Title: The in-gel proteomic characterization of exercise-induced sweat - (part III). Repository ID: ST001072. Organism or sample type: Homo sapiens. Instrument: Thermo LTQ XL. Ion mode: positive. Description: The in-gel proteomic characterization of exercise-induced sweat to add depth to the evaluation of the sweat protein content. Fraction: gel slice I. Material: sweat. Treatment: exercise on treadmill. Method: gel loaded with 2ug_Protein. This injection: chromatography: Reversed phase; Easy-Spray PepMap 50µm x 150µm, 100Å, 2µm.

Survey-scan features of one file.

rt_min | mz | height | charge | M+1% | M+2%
39.46 | 831.189 | 1.8e5 | - | - | -
39.46 | 830.940 | 1.3e5 | 2 | 142 | -
39.46 | 928.948 | 1.0e5 | 2 | 85 | -
39.46 | 827.684 | 1.0e5 | 2 | 85 | -
39.46 | 779.951 | 7.6e4 | - | - | -
39.46 | 1065.082 | 7.3e4 | - | - | -
39.46 | 928.697 | 6.8e4 | 2 | 173 | -
39.46 | 1209.603 | 6.4e4 | - | - | -
39.59 | 1137.285 | 3.9e5 | 2 | 69 | -
39.59 | 1137.034 | 3.0e5 | 2 | 123 | -
39.87 | 801.406 | 9.4e4 | 2 | 85 | -
39.99 | 907.986 | 7.5e6 | 2 | 102 | -
39.99 | 1037.538 | 1.2e6 | 1 | 61 | -
39.99 | 755.047 | 7.6e5 | 3 | 119 | -
39.99 | 378.201 | 4.0e5 | - | - | -
39.99 | 927.460 | 3.1e5 | - | - | -
39.99 | 1132.067 | 2.2e5 | 2 | 123 | -
39.99 | 975.486 | 1.4e5 | 2 | 103 | -
39.99 | 937.951 | 9.1e4 | - | - | -
39.99 | 679.510 | 8.9e4 | 1 | 39 | -
39.99 | 1040.007 | 7.9e4 | 2 | 79 | -
39.99 | 935.946 | 7.1e4 | - | - | -
40.51 | 670.589 | 1.6e5 | - | - | -
40.51 | 670.338 | 1.1e5 | - | - | -
41.07 | 801.400 | 7.4e4 | 2 | 71 | -
41.62 | 1066.000 | 1.5e5 | 2 | 114 | -
41.76 | 1073.007 | 6.3e4 | 2 | 120 | -
42.58 | 808.929 | 6.2e4 | 2 | 79 | -
42.86 | 1121.839 | 2.8e5 | 3 | 175 | -
42.86 | 784.875 | 7.5e4 | - | - | -
43.01 | 905.062 | 1.6e5 | - | - | -
43.01 | 905.263 | 1.4e5 | - | - | -
43.01 | 904.862 | 1.3e5 | - | - | -
43.01 | 905.463 | 1.1e5 | - | - | -
43.01 | 902.460 | 6.8e4 | - | - | -
43.01 | 902.259 | 6.6e4 | - | - | -
43.69 | 901.863 | 4.6e5 | 1 | 15 | -
43.69 | 901.663 | 3.9e5 | 1 | 24 | -
43.69 | 902.064 | 3.9e5 | - | - | -
43.69 | 902.264 | 3.2e5 | - | - | -
